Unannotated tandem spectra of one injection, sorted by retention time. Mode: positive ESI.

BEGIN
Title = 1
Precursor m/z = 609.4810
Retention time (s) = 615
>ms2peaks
* 109.1096   23
* 213.1261   22
* 237.1079   23
* 285.0003   21
* 294.1692   22
* 323.3089   22
* 327.1464   39
* 327.2249   999
* 328.2264   247
* 329.1877   23
* 331.2221   31
* 338.2341   27
* 338.3368   42
* 339.3467   21
* 574.5839   23
* 606.4410   34
* 606.5216   47
* 606.5908   30
* 607.4866   47
* 607.5281   53
* 607.6279   34
* 609.4821   244
END

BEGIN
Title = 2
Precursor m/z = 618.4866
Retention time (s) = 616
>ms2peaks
* 151.0789   108
* 177.0964   30
* 188.1092   179
* 191.1084   33
* 202.1238   29
* 203.1327   31
* 205.1257   27
* 216.1397   21
* 306.1468   29
* 324.1591   68
* 335.1617   76
* 336.1617   30
* 337.1680   28
* 339.1804   39
* 340.1918   29
* 352.1894   143
* 353.1924   41
* 415.3578   23
* 602.4553   140
* 603.4625   78
* 616.4924   21
* 618.4846   999
END

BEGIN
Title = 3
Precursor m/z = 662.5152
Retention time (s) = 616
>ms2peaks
* 149.0979   71
* 202.1247   122
* 230.0981   26
* 248.1290   999
* 249.1298   151
* 315.2289   117
* 317.2417   50
* 591.4984   32
* 597.4785   92
* 618.4904   27
* 630.4855   29
* 644.3383   29
* 644.5035   437
* 645.5018   191
* 646.5048   66
* 659.5342   30
* 659.6808   56
* 660.5446   44
* 660.5756   45
* 660.6583   58
* 660.6936   51
* 662.5098   82
END

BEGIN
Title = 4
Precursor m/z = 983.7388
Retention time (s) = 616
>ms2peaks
* 173.1037   11
* 196.1132   10
* 226.9601   12
* 272.0025   13
* 315.2354   10
* 316.2288   12
* 409.2598   11
* 421.2411   18
* 654.3589   11
* 701.4880   10
* 702.4791   14
* 848.6546   20
* 850.6407   19
* 851.6630   11
* 979.8571   14
* 980.6513   15
* 980.7119   21
* 981.5038   10
* 981.6113   17
* 981.6697   25
* 981.7316   28
* 983.7411   999
END

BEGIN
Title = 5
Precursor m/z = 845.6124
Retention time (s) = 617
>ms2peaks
* 158.9698   33
* 205.0835   37
* 207.0999   55
* 217.0914   37
* 233.0876   39
* 235.0925   39
* 261.0720   43
* 279.0808   117
* 297.0976   331
* 298.1096   41
* 664.6304   36
* 673.4603   36
* 733.4926   72
* 734.4969   34
* 785.5831   94
* 786.5585   36
* 786.6011   51
* 787.6024   32
* 841.6498   31
* 842.6505   148
* 843.6479   135
* 845.6086   999
END

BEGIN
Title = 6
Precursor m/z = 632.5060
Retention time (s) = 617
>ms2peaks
* 151.0806   183
* 172.0814   54
* 177.0986   58
* 188.1090   52
* 191.1082   85
* 201.1162   377
* 202.1241   331
* 203.1309   66
* 205.1217   53
* 216.1405   999
* 217.1462   503
* 218.1443   82
* 415.3487   56
* 416.3574   44
* 599.6124   52
* 616.4668   47
* 629.6266   62
* 629.6630   63
* 630.4833   55
* 630.5412   55
* 630.5966   54
* 632.5086   372
END

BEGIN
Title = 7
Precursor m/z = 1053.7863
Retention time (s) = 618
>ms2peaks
* 142.0917   10
* 226.9430   10
* 309.2349   20
* 309.2797   61
* 310.2834   26
* 421.2370   8
* 531.2270   9
* 560.4355   11
* 834.5595   9
* 848.6777   16
* 983.7214   11
* 984.6614   10
* 984.7198   11
* 1049.7084   11
* 1049.7980   9
* 1049.8448   18
* 1050.8414   9
* 1050.8925   9
* 1050.9515   14
* 1053.7859   999
END

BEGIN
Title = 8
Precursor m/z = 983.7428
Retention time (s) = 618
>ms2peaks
* 157.1349   15
* 158.9684   13
* 175.1196   19
* 226.9331   22
* 226.9562   36
* 227.9549   18
* 294.9297   13
* 309.2825   13
* 310.2837   22
* 315.2157   25
* 331.2223   16
* 597.5044   18
* 701.5186   17
* 848.6570   16
* 850.6801   14
* 950.7354   14
* 979.8084   20
* 980.6936   13
* 980.7392   18
* 981.7456   21
* 981.8489   14
* 983.7397   999
END

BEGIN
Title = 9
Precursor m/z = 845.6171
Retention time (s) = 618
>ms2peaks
* 158.9634   31
* 207.1086   41
* 217.0935   43
* 226.9533   39
* 233.0849   49
* 235.0985   26
* 251.0899   43
* 261.0795   44
* 279.0888   116
* 297.0959   314
* 298.0977   75
* 673.4599   60
* 674.4780   30
* 733.4787   78
* 734.5239   27
* 785.5973   139
* 786.5930   74
* 842.5603   39
* 842.6536   141
* 843.5505   35
* 843.6541   110
* 845.6099   999
END

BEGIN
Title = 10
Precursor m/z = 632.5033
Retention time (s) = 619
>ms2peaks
* 151.0792   275
* 152.0824   33
* 165.0947   25
* 173.0854   34
* 177.0959   90
* 187.1023   23
* 188.1087   67
* 191.1098   107
* 201.1168   539
* 202.1237   344
* 203.1281   39
* 204.1429   56
* 205.1215   78
* 216.1400   999
* 217.1470   655
* 218.1512   90
* 310.1403   29
* 415.3584   91
* 416.3590   28
* 576.4381   33
* 629.6511   22
* 632.5036   151
END

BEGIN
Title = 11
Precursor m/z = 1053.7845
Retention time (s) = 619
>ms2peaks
* 158.9696   14
* 216.1304   20
* 226.9315   13
* 226.9520   31
* 309.2820   126
* 310.2736   23
* 311.2773   18
* 336.0709   21
* 355.2809   13
* 362.9214   17
* 391.4187   12
* 417.0398   12
* 850.6423   12
* 914.7029   12
* 982.7088   21
* 983.7441   16
* 984.6937   30
* 1049.8005   17
* 1051.6619   13
* 1051.7740   12
* 1051.8691   18
* 1053.7816   999
END

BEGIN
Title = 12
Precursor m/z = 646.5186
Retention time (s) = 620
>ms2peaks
* 163.1136   49
* 165.0962   230
* 188.1105   59
* 201.0777   48
* 201.1178   460
* 202.1241   74
* 216.1401   999
* 217.1491   201
* 305.2935   175
* 429.2993   47
* 429.3705   220
* 430.3737   82
* 613.6369   727
* 614.5341   43
* 614.6425   302
* 615.6425   68
* 630.4933   45
* 643.5301   99
* 643.6500   60
* 644.4852   45
* 644.5353   72
* 644.5888   46
END

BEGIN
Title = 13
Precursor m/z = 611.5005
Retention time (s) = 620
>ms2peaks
* 112.1164   30
* 142.9367   33
* 167.0613   29
* 186.1525   32
* 279.2320   31
* 299.0625   27
* 299.3112   29
* 303.2307   102
* 317.2163   27
* 327.2254   999
* 328.1937   46
* 328.2339   251
* 329.2360   67
* 331.2552   165
* 332.2675   48
* 352.3289   27
* 595.5744   26
* 608.4694   32
* 608.5854   33
* 609.4817   158
* 609.6068   58
* 611.4993   919
END

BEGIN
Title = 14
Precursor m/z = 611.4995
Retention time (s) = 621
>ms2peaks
* 95.0863   25
* 138.0568   26
* 256.1617   31
* 299.0632   26
* 303.2258   43
* 325.2185   24
* 326.2150   26
* 327.2245   716
* 328.2173   101
* 329.1873   29
* 329.2303   34
* 331.2619   249
* 332.2611   65
* 332.2972   37
* 333.2416   38
* 343.2565   26
* 608.6151   45
* 609.3556   25
* 609.3987   73
* 609.4844   176
* 609.6112   32
* 611.4976   999
END

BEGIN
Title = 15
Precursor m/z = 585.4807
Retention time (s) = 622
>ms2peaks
* 286.1460   164
* 288.1606   104
* 301.2030   204
* 303.2353   121
* 304.2555   672
* 305.2545   344
* 313.2749   95
* 315.2267   181
* 317.2473   166
* 318.1651   434
* 327.2387   89
* 349.2617   79
* 538.4796   77
* 552.4323   187
* 582.3937   96
* 582.4664   120
* 582.5352   187
* 582.5915   409
* 583.4529   173
* 583.4916   179
* 583.5946   181
* 585.4732   999
END

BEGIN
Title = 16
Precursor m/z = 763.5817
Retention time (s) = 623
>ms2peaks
* 184.0780   37
* 188.1028   43
* 317.2122   32
* 333.3252   54
* 351.2192   27
* 353.2411   74
* 365.2004   27
* 367.2076   999
* 368.2120   238
* 369.2216   43
* 463.2516   24
* 469.3521   31
* 481.3529   24
* 691.5938   45
* 759.5746   31
* 759.6998   28
* 760.5220   41
* 760.5974   105
* 761.5786   145
* 761.6295   77
* 761.7383   24
* 763.5825   956
END

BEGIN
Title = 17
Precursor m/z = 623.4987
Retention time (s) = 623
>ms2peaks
* 95.0950   179
* 269.9403   174
* 322.2409   633
* 340.3514   181
* 341.2394   675
* 342.2437   177
* 343.2516   999
* 344.2592   381
* 393.9696   244
* 413.9560   182
* 415.9670   307
* 475.9909   183
* 477.9641   235
* 477.9953   289
* 539.9547   320
* 539.9945   574
* 557.9977   204
* 620.4351   369
* 620.5019   626
* 621.4786   395
* 621.5971   612
* 623.4903   398
END

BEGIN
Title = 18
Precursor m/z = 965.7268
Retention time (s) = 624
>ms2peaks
* 226.9543   18
* 309.2777   37
* 310.2743   24
* 311.2899   9
* 763.5860   14
* 764.5821   8
* 963.7288   14
* 965.7267   999
END

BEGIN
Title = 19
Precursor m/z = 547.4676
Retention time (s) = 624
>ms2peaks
* 230.1889   18
* 251.2086   45
* 261.2341   19
* 277.1978   17
* 282.2774   26
* 298.3449   30
* 317.2514   22
* 319.2581   166
* 320.2586   34
* 496.3502   18
* 515.4059   24
* 530.5195   22
* 532.4929   19
* 544.4648   40
* 544.5615   88
* 545.3677   24
* 545.4666   81
* 545.5781   70
* 547.4698   999
END

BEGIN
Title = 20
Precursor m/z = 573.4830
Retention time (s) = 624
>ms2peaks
* 109.1048   13
* 206.1682   8
* 234.2155   11
* 277.2126   70
* 278.2133   14
* 291.2297   9
* 304.2292   9
* 315.2216   31
* 316.2292   23
* 317.2465   12
* 319.2605   103
* 320.2597   23
* 321.2698   8
* 544.4046   8
* 570.4200   9
* 570.4909   21
* 570.5795   19
* 571.4011   13
* 571.4880   23
* 571.5532   28
* 571.5905   16
* 573.4833   999
END

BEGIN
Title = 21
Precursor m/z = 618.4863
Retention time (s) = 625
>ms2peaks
* 149.0985   140
* 151.0809   102
* 165.0938   100
* 188.1094   217
* 204.1046   408
* 205.1187   102
* 335.1606   106
* 337.1673   195
* 352.1898   175
* 362.1755   144
* 369.1570   140
* 418.2351   90
* 460.2804   94
* 530.3576   115
* 540.0010   122
* 602.4011   88
* 602.4551   295
* 603.4610   156
* 615.5787   903
* 616.4703   999
* 616.5803   578
* 618.4849   963
END

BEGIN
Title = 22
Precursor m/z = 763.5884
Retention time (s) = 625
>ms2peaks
* 165.0918   61
* 184.0755   110
* 333.3254   64
* 334.3181   43
* 349.2239   40
* 353.2292   63
* 354.2324   49
* 367.2083   999
* 368.2189   167
* 369.2068   45
* 470.3651   45
* 479.3562   52
* 647.4581   67
* 648.4523   40
* 691.6083   42
* 692.6055   43
* 759.5048   91
* 759.5762   159
* 760.5839   292
* 761.5941   306
* 761.6751   79
* 763.5815   866
END

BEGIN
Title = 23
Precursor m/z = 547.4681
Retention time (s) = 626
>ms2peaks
* 97.0736   14
* 110.0526   11
* 151.1221   14
* 156.9693   11
* 247.2441   20
* 251.1987   58
* 275.1955   14
* 275.2157   18
* 291.2301   15
* 298.2467   12
* 319.2026   15
* 319.2577   189
* 320.2465   58
* 512.4395   20
* 530.3740   11
* 544.3859   17
* 544.4728   17
* 544.5635   33
* 545.4208   23
* 545.4657   31
* 545.5748   30
* 547.4667   999
END

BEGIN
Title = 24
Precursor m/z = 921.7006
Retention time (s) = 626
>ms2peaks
* 309.2769   16
* 310.2630   8
* 310.2935   15
* 311.2856   9
* 643.4572   7
* 849.6703   5
* 850.6865   6
* 917.6411   8
* 917.6899   10
* 918.6548   13
* 919.6625   14
* 919.7067   9
* 921.6998   999
END

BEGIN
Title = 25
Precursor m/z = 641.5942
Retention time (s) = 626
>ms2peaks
* 118.0903   19
* 232.1343   30
* 264.2737   19
* 277.2179   32
* 305.2380   18
* 305.3024   46
* 319.2637   54
* 321.2291   17
* 331.1923   23
* 573.3693   19
* 573.4819   473
* 574.4812   193
* 575.4940   64
* 611.6237   43
* 613.6428   183
* 638.5217   18
* 638.6296   27
* 639.4788   32
* 639.5650   29
* 639.6099   36
* 639.6421   47
* 641.5915   999
END

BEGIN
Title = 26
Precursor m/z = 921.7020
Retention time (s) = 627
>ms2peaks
* 309.2763   20
* 310.2764   19
* 486.3653   6
* 917.6323   6
* 917.6898   8
* 918.5315   5
* 918.6595   10
* 919.7014   6
* 921.7017   999
END

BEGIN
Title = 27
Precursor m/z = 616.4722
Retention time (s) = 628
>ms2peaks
* 149.0994   125
* 151.0789   67
* 165.0937   74
* 204.1024   358
* 335.1571   97
* 336.3199   116
* 337.1634   124
* 352.1871   80
* 355.3660   77
* 362.1732   154
* 369.1549   85
* 488.3226   69
* 530.3568   87
* 547.4666   70
* 586.4168   71
* 602.4506   224
* 603.4590   73
* 613.5670   193
* 613.6339   267
* 614.5803   125
* 614.6332   241
* 616.4707   999
END

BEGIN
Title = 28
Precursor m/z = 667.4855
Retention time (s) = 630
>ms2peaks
* 202.1247   37
* 265.2480   30
* 303.2311   122
* 319.2608   98
* 320.2431   21
* 599.3003   26
* 599.4985   999
* 600.5053   381
* 601.3809   22
* 601.4296   27
* 601.5035   60
* 639.6578   38
END

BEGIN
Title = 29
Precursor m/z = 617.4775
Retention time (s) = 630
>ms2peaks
* 149.1015   256
* 188.1132   253
* 204.1006   598
* 205.0789   168
* 324.1523   197
* 336.3239   432
* 337.1716   293
* 338.3464   329
* 353.3519   417
* 355.3672   260
* 362.1696   211
* 369.1525   160
* 516.3459   170
* 530.3706   239
* 585.6085   275
* 602.4164   187
* 602.4598   406
* 614.4882   178
* 614.6429   644
* 615.5822   900
* 615.6542   910
* 617.4803   999
END

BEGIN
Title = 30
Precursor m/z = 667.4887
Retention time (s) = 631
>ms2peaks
* 303.2258   94
* 319.2563   66
* 599.5001   999
* 600.5028   362
* 601.5087   103
* 639.6656   41
* 664.6625   24
END

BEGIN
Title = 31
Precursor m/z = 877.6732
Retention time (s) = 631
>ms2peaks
* 146.9890   10
* 163.0014   9
* 199.1110   9
* 299.2079   9
* 301.0752   12
* 309.2692   10
* 317.2019   12
* 569.3131   14
* 597.4370   12
* 599.4926   19
* 600.5048   14
* 752.5283   9
* 758.6937   9
* 808.6011   12
* 808.6645   25
* 810.5568   9
* 810.6375   10
* 815.4334   9
* 853.8806   10
* 875.6379   18
* 875.7158   20
* 877.6736   999
END

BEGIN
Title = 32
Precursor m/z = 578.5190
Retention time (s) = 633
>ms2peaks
* 97.1038   102
* 107.0899   183
* 109.1076   184
* 111.0860   106
* 111.1223   173
* 121.1067   124
* 123.1216   132
* 125.1023   137
* 135.1219   420
* 149.1377   229
* 163.1511   242
* 167.1370   97
* 177.1663   222
* 181.1588   141
* 191.1828   199
* 195.1734   148
* 247.2441   999
* 248.2463   351
* 265.2498   673
* 266.2498   144
* 297.2803   244
* 576.4899   113
END

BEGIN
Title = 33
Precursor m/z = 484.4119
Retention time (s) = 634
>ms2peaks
* 146.1016   8
* 150.0886   6
* 202.1254   6
* 218.0753   13
* 218.1177   292
* 219.1220   64
* 248.2460   8
* 435.2477   7
* 482.3512   7
* 482.4277   28
* 484.4113   999
END

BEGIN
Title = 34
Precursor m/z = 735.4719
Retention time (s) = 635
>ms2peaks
* 303.2050   41
* 304.2354   33
* 307.3031   46
* 317.2482   34
* 319.2564   59
* 320.2604   25
* 599.3018   21
* 599.3459   44
* 599.4970   999
* 600.3795   21
* 600.5002   360
* 601.4950   63
* 669.5626   25
* 732.7297   23
* 733.5007   32
* 733.5759   89
* 733.6927   30
END

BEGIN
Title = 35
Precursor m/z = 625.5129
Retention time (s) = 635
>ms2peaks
* 200.1694   37
* 303.2284   66
* 322.2048   50
* 322.2373   64
* 338.3037   43
* 341.2427   39
* 343.2587   34
* 345.2701   195
* 346.2833   42
* 475.9902   45
* 477.9601   57
* 539.9598   48
* 539.9957   58
* 558.0150   37
* 583.4767   55
* 622.0283   298
* 622.5051   33
* 622.5420   40
* 622.6389   49
* 623.0339   203
* 623.6259   61
* 625.5153   999
END

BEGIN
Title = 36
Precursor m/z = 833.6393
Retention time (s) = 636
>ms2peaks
* 109.1031   42
* 115.0748   31
* 182.0940   33
* 238.1360   29
* 239.0983   33
* 254.0759   34
* 254.1140   58
* 335.2050   29
* 349.2262   34
* 367.1957   35
* 459.2740   30
* 599.4977   93
* 616.5485   34
* 652.5815   63
* 653.6158   32
* 763.5925   68
* 764.5488   40
* 766.5947   34
* 776.5981   30
* 777.5217   43
* 831.6348   46
* 833.6428   999
END

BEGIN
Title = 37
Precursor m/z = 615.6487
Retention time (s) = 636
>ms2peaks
* 149.0958   30
* 188.1066   25
* 204.1017   80
* 218.1035   21
* 218.1270   33
* 232.1348   19
* 324.2505   21
* 330.2670   22
* 348.1616   19
* 369.1505   24
* 418.2159   21
* 460.2830   22
* 516.3556   19
* 530.3641   25
* 586.5950   19
* 602.4478   45
* 612.5140   43
* 612.5876   27
* 612.6352   29
* 613.4413   30
* 613.6378   291
* 615.6518   999
END

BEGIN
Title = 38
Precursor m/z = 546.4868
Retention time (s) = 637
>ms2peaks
* 125.0997   39
* 189.1336   8
* 277.1988   8
* 277.2267   11
* 288.1970   11
* 306.2806   9
* 308.2362   18
* 308.2620   19
* 309.2472   9
* 319.2585   13
* 349.2076   9
* 390.3684   45
* 391.2451   10
* 391.3556   9
* 514.4556   145
* 515.3848   11
* 515.4631   71
* 516.4612   14
* 543.5632   20
* 544.4600   15
* 544.5166   21
* 546.4863   999
END

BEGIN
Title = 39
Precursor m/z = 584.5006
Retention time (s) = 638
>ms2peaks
* 186.0905   39
* 188.1088   61
* 201.1157   545
* 202.1183   78
* 216.1389   999
* 217.1467   125
* 582.5969   125
END

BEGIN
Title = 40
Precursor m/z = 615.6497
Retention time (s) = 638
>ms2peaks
* 177.0992   32
* 188.1068   18
* 204.0975   32
* 217.1503   43
* 218.1150   43
* 232.1393   31
* 233.1382   18
* 324.2475   19
* 337.1680   21
* 352.1925   21
* 362.1693   20
* 363.1726   19
* 369.1535   19
* 585.6099   42
* 602.4380   72
* 603.4199   18
* 603.4572   30
* 612.6113   46
* 613.4641   32
* 613.5610   41
* 613.6365   221
* 615.6531   999
END

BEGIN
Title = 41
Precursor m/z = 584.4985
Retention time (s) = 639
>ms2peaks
* 172.0712   34
* 175.1034   21
* 186.0905   35
* 188.1078   38
* 201.1166   659
* 202.1194   75
* 216.1387   999
* 217.1418   158
* 234.1424   26
* 582.5975   125
END

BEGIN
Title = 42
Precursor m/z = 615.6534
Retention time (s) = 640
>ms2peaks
* 137.0639   13
* 149.1014   12
* 163.0808   11
* 188.1080   25
* 191.1112   18
* 204.1001   34
* 204.1387   11
* 216.1407   18
* 217.1473   59
* 218.1205   185
* 232.1361   108
* 350.3374   13
* 488.3007   17
* 584.4950   12
* 585.5928   18
* 602.3788   12
* 602.4532   71
* 603.4478   30
* 604.4534   12
* 612.6313   36
* 613.6366   160
* 615.6498   999
END

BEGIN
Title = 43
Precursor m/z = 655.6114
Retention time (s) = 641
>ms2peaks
* 162.0571   24
* 165.0917   25
* 242.1564   30
* 264.1934   26
* 282.2611   23
* 372.3204   46
* 377.2796   26
* 386.3534   28
* 400.2578   24
* 599.4940   46
* 610.5284   27
* 623.6047   23
* 624.4925   26
* 637.6120   23
* 652.5006   36
* 652.5527   31
* 652.5887   61
* 652.6624   27
* 653.5239   55
* 653.5797   51
* 653.6555   143
* 655.6044   999
END

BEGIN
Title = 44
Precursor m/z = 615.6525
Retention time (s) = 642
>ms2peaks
* 137.0630   19
* 177.0894   14
* 188.1086   22
* 191.1107   13
* 202.1258   14
* 203.0982   19
* 204.1055   35
* 217.1457   64
* 218.1193   284
* 219.1243   24
* 232.1344   127
* 233.1269   16
* 324.2476   14
* 585.6158   12
* 602.3546   11
* 602.4573   115
* 603.4678   28
* 612.5867   14
* 612.6438   17
* 613.5402   25
* 613.6284   90
* 615.6542   999
END

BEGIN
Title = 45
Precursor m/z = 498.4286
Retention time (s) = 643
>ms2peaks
* 148.0751   19
* 232.1362   243
* 233.1385   117
* 234.1378   23
* 466.4098   19
* 496.3905   20
* 496.4652   37
* 498.4233   999
END

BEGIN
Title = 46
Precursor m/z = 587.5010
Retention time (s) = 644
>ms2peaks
* 163.0939   54
* 172.0739   52
* 173.0789   79
* 175.1023   54
* 177.1019   52
* 201.0876   56
* 201.1190   479
* 202.1177   56
* 216.1383   999
* 217.1453   332
* 306.2651   66
* 319.2589   164
* 333.2706   127
* 334.2680   66
* 350.3393   116
* 444.4016   56
* 584.5164   98
* 584.5699   57
* 584.6061   72
* 585.5172   168
* 585.5610   107
* 585.6081   120
END

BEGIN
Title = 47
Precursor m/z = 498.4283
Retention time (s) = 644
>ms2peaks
* 191.0960   22
* 226.9550   17
* 232.0903   33
* 232.1361   349
* 233.1093   22
* 233.1428   74
* 234.1311   21
* 265.0867   19
* 466.3944   19
* 496.3676   17
* 496.3924   23
* 498.4235   999
END

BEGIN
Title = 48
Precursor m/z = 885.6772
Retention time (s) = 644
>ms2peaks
* 176.0734   54
* 197.0919   37
* 206.1841   37
* 216.9222   45
* 226.9458   100
* 233.1181   38
* 233.2069   37
* 262.8959   36
* 298.1825   37
* 301.2138   39
* 317.1805   39
* 317.2356   48
* 349.2338   46
* 593.4221   45
* 602.4340   40
* 820.5800   36
* 820.6711   49
* 881.6440   96
* 882.6975   53
* 883.6504   64
* 883.7053   111
* 885.6730   999
END

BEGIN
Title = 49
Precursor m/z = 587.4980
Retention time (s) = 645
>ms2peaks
* 105.0746   53
* 176.1082   40
* 187.1045   46
* 188.1051   50
* 201.1170   279
* 202.1208   44
* 203.1572   46
* 216.1420   328
* 217.1398   47
* 291.2207   43
* 305.2422   103
* 306.2489   49
* 319.2597   137
* 320.2686   74
* 350.3133   55
* 584.5142   71
* 584.5598   57
* 585.4255   59
* 585.4958   44
* 585.5410   68
* 585.6021   159
* 587.5005   999
END

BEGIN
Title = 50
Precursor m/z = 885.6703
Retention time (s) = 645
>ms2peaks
* 218.1337   40
* 311.1333   41
* 315.2033   58
* 315.2310   61
* 317.2018   101
* 319.2265   39
* 326.1769   44
* 335.2110   76
* 363.2660   45
* 543.4468   40
* 571.4545   49
* 599.5074   51
* 601.5228   43
* 881.6209   61
* 881.6772   57
* 882.6786   87
* 882.8542   41
* 883.5989   46
* 883.6985   123
* 885.6721   999
END

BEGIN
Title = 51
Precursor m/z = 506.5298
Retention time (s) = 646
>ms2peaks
* 97.1082   59
* 111.1203   98
* 149.1365   64
* 226.2598   68
* 242.2771   578
* 243.2620   57
* 243.2923   163
* 256.2663   59
* 268.3037   234
* 269.3128   132
* 270.0056   54
* 270.2744   76
* 270.3171   76
* 311.3230   79
* 338.3390   109
* 345.2067   54
* 352.3566   98
* 366.3647   152
* 394.3923   55
* 503.4868   69
* 504.5193   90
* 506.5261   999
END

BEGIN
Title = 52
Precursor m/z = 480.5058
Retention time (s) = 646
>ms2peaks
* 113.1022   41
* 218.1174   103
* 242.2916   53
* 256.2635   83
* 257.2697   84
* 478.4079   46
* 480.5099   999
END

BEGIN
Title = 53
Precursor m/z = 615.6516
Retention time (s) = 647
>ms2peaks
* 151.0796   6
* 177.0909   8
* 191.1446   5
* 203.0931   9
* 204.1044   11
* 217.1494   12
* 218.1187   138
* 219.1250   13
* 232.1352   34
* 303.2261   19
* 333.2716   19
* 334.2625   6
* 352.2040   7
* 362.1684   6
* 585.6068   9
* 602.4579   33
* 603.4470   12
* 612.5956   8
* 612.6530   7
* 613.5100   147
* 613.6335   56
* 615.6512   999
END

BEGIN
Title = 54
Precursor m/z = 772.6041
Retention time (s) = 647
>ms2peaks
* 184.0757   71
* 194.9933   37
* 201.0973   28
* 216.1382   59
* 367.2255   34
* 429.3079   24
* 472.3215   25
* 637.4984   33
* 703.5231   36
* 703.5748   71
* 704.4642   38
* 704.6164   999
* 705.5221   113
* 705.6162   421
* 706.6223   172
* 707.6043   36
* 726.6052   55
* 769.5019   27
* 769.5864   63
* 770.5882   34
* 770.6517   27
* 770.7454   69
END

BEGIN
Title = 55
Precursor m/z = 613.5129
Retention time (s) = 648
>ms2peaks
* 203.1911   12
* 228.1351   14
* 240.0863   15
* 290.2505   16
* 303.2284   92
* 304.2420   19
* 333.1834   13
* 333.2769   151
* 334.2796   41
* 350.3411   20
* 360.2011   13
* 362.1784   16
* 432.3518   11
* 571.4727   13
* 602.4248   17
* 602.4556   20
* 610.5212   18
* 610.6339   59
* 611.4968   25
* 611.5273   29
* 611.6211   54
* 613.5131   999
END

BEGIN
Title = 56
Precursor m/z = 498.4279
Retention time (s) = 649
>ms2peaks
* 158.9665   28
* 226.9505   18
* 232.0618   10
* 232.1326   249
* 233.1416   59
* 234.1510   12
* 235.1457   8
* 283.2595   8
* 400.3494   11
* 495.4781   14
* 496.3995   18
* 496.4938   12
* 498.4250   999
END

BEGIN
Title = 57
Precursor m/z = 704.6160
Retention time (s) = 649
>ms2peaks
* 125.0065   71
* 149.0953   57
* 153.0584   54
* 184.0770   730
* 185.0617   48
* 202.1272   75
* 225.1118   43
* 290.1387   47
* 422.2999   42
* 630.4633   70
* 637.6390   46
* 644.4330   45
* 644.4890   107
* 645.5075   77
* 701.4314   44
* 701.5573   295
* 701.6678   70
* 701.7261   62
* 702.4850   112
* 702.5708   234
* 702.6587   46
* 704.6141   999
END

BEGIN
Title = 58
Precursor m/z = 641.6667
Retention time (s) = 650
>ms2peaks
* 151.1182   24
* 214.1380   21
* 232.1356   79
* 264.2521   26
* 277.0890   22
* 292.2784   22
* 305.2918   26
* 317.2370   35
* 331.1847   26
* 356.2877   27
* 468.4211   37
* 499.6830   22
* 573.4799   38
* 611.6225   29
* 613.6290   126
* 638.4779   27
* 638.5386   49
* 638.6245   33
* 639.5464   44
* 639.6323   59
* 639.6666   60
* 641.6649   999
END

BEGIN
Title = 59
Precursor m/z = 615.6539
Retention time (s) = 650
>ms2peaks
* 203.0845   5
* 204.1055   8
* 216.1418   5
* 217.1494   14
* 218.1198   43
* 232.1316   10
* 303.2331   16
* 304.2388   6
* 333.2150   6
* 333.2820   22
* 350.1782   7
* 369.1558   5
* 602.4591   23
* 603.4451   8
* 612.6355   11
* 613.5200   165
* 613.6390   46
* 615.6539   999
END

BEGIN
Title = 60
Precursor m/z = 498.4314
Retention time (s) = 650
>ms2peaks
* 133.9791   10
* 158.9671   17
* 226.9637   13
* 230.1236   23
* 232.1356   208
* 233.1404   77
* 234.1476   14
* 372.2542   12
* 495.4249   10
* 496.4019   10
* 496.4562   25
* 498.4294   999
END

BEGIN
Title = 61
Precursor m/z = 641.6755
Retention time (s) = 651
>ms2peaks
* 133.1050   24
* 188.1123   36
* 204.0978   31
* 205.0984   30
* 232.1308   74
* 233.1337   27
* 249.0842   24
* 331.2101   31
* 360.3108   23
* 361.3521   32
* 573.4889   40
* 574.4908   35
* 613.6385   136
* 623.5344   24
* 638.5173   41
* 638.5955   28
* 638.6721   47
* 639.4240   62
* 639.5052   64
* 639.5934   50
* 639.6646   70
* 641.6697   999
END

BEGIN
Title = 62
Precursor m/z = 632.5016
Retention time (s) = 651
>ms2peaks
* 151.0749   91
* 177.0986   80
* 202.1235   282
* 204.1037   97
* 205.1242   79
* 218.1160   207
* 225.1102   84
* 232.1348   313
* 338.1714   84
* 348.1916   79
* 366.2102   84
* 367.3693   123
* 369.3784   109
* 599.6346   84
* 616.4710   324
* 617.4785   209
* 629.5760   392
* 629.6685   315
* 630.4839   399
* 630.5959   306
* 630.6830   141
* 632.5012   999
END

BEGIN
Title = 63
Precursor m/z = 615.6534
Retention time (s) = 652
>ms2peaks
* 149.1015   6
* 188.1084   8
* 202.1287   5
* 217.1522   12
* 218.1193   49
* 232.1288   13
* 303.2338   14
* 331.2628   5
* 333.2487   6
* 333.2786   15
* 334.2845   8
* 350.3381   5
* 585.5953   8
* 602.4601   25
* 603.4631   8
* 612.6012   6
* 612.6688   7
* 613.4382   18
* 613.5189   113
* 613.6415   40
* 615.6544   999
END

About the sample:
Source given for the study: animalia
Acquired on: maXis
Preparation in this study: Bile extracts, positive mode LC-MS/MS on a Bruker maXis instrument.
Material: bile
Method: positive mode LC-MS/MS, maXis
Dataset: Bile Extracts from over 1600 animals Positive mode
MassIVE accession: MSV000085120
